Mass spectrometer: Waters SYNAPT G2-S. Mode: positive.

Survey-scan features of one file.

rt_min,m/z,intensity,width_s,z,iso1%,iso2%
8.97,600.3883,1.8e4,14,-,-,-
8.97,618.9202,1.4e4,18,2,73,-
8.97,612.0492,1.4e4,26,3,118,-
8.97,607.8748,7.9e3,13,-,-,-
8.97,629.8877,6.4e3,18,-,-,-
8.97,717.9592,6.1e3,39,-,-,-
8.97,820.5093,3.7e3,26,-,-,-
8.97,722.4688,2.9e3,34,-,-,-
9.03,544.3360,1.9e5,18,-,-,-
9.03,672.4323,5.6e4,26,-,-,-
9.03,650.4187,5.2e4,16,2,68,-
9.03,577.3719,3.9e4,21,-,-,-
9.03,767.4915,2.9e4,18,2,74,-
9.03,646.0708,8.5e3,18,3,125,-
9.03,660.7468,8.0e3,26,-,-,-
9.03,756.4930,7.5e3,26,-,-,-
9.11,628.4062,5.2e4,13,2,63,-
9.11,723.4646,4.2e4,21,1,33,-
9.11,745.4790,3.1e4,16,-,-,-
9.11,647.9403,1.5e4,16,-,-,-
9.11,658.4054,1.2e4,16,1,47,-
9.11,819.0253,1.1e4,21,-,-,-
9.11,631.3960,9.9e3,25,-,-,-
9.11,636.8935,7.7e3,13,2,97,-
9.11,694.7669,6.8e3,30,-,-,-
9.11,697.4427,6.8e3,25,-,-,-
9.11,695.1017,4.1e3,25,-,-,-
9.11,746.9771,4.0e3,25,-,-,-
9.18,771.4849,1.1e5,18,-,-,-
9.18,815.5111,9.7e4,26,-,-,-
9.18,796.5120,1.6e4,26,-,-,-
9.18,817.5151,1.5e4,25,-,-,-
9.18,698.9733,1.4e4,21,-,-,-
9.18,607.3947,9.7e3,16,-,-,-
9.18,709.9415,9.7e3,69,-,-,-
9.18,665.7516,5.9e3,30,-,-,-
9.18,696.4518,3.5e3,25,-,-,-
9.18,762.4894,3.1e3,25,-,-,-
9.24,639.4066,4.1e5,16,-,-,-
9.24,595.3806,2.7e5,16,1,30,-
9.24,683.4327,2.4e5,16,1,36,-
9.24,727.4576,7.9e4,16,-,-,-
9.24,679.4394,3.4e4,16,-,-,-
9.24,774.4952,1.9e4,25,2,66,-
9.24,753.4886,1.0e4,21,-,-,-
9.24,669.4140,7.7e3,39,-,-,-
9.24,651.0769,6.9e3,21,-,-,-
9.24,593.3630,4.8e3,21,-,-,-
9.32,657.4263,2.4e4,13,-,-,-
9.32,635.4140,2.4e4,26,-,-,-
9.32,730.4707,2.3e4,26,-,-,-
9.32,825.5320,1.1e4,21,-,-,-
9.32,621.3878,8.0e3,46,-,-,-
9.32,665.9148,7.1e3,21,-,-,-
9.38,708.4580,2.3e4,14,-,-,-
9.38,686.4461,1.7e4,25,-,-,-
9.38,781.5057,1.6e4,23,-,-,-
9.38,133.0864,8.5e3,78,-,-,-
9.38,643.4007,7.7e3,60,-,-,-
9.38,736.4711,6.3e3,18,-,-,-
9.38,147.1021,5.0e3,64,-,-,-
9.47,689.4282,1.4e4,47,-,-,-
9.47,743.4666,1.2e4,55,-,-,-
9.47,655.4078,1.0e4,18,-,-,-
9.47,713.4427,1.0e4,60,-,-,-
9.47,673.4100,6.4e3,26,-,-,-
9.47,760.9812,6.1e3,35,-,-,-
9.47,847.5496,6.0e3,30,-,-,-
9.47,191.1281,6.0e3,64,-,-,-
9.47,752.8054,5.9e3,18,-,-,-
9.47,609.3932,5.4e3,25,-,-,-
9.47,177.1125,5.1e3,72,-,-,-
9.53,753.4689,1.7e4,60,-,-,-
9.53,756.4649,1.3e4,39,-,-,-
9.53,811.5091,1.3e4,51,-,-,-
9.53,672.4201,1.3e4,42,-,-,-
9.53,651.4060,1.2e4,23,-,-,-
9.53,782.4966,1.2e4,51,-,-,-
9.53,764.4869,1.1e4,39,-,-,-
9.53,810.5202,1.1e4,51,-,-,-
9.53,799.5026,1.0e4,77,-,-,-
9.53,814.5201,1.0e4,44,-,-,-
9.53,786.4903,1.0e4,44,2,55,-
9.53,757.4891,9.6e3,65,-,-,-
9.53,771.4755,9.2e3,21,-,-,-
9.53,792.5023,8.7e3,80,-,-,-
9.53,692.4239,8.6e3,30,-,-,-
9.53,821.5178,8.1e3,30,-,-,-
9.53,727.9573,7.2e3,60,-,-,-
9.53,622.3810,6.8e3,60,-,-,-
9.53,777.5018,6.7e3,72,-,-,-
9.53,830.5284,6.6e3,25,-,-,-
9.53,801.5192,6.3e3,44,-,-,-
9.53,705.1016,5.6e3,42,3,116,-
9.61,746.4676,1.7e4,51,1,72,60
9.61,758.4737,1.6e4,39,-,-,-
9.61,683.4213,1.6e4,39,2,52,-
9.61,694.4358,1.6e4,44,2,49,-
9.61,709.4421,1.5e4,47,-,-,-
9.61,797.4964,1.5e4,56,-,-,-
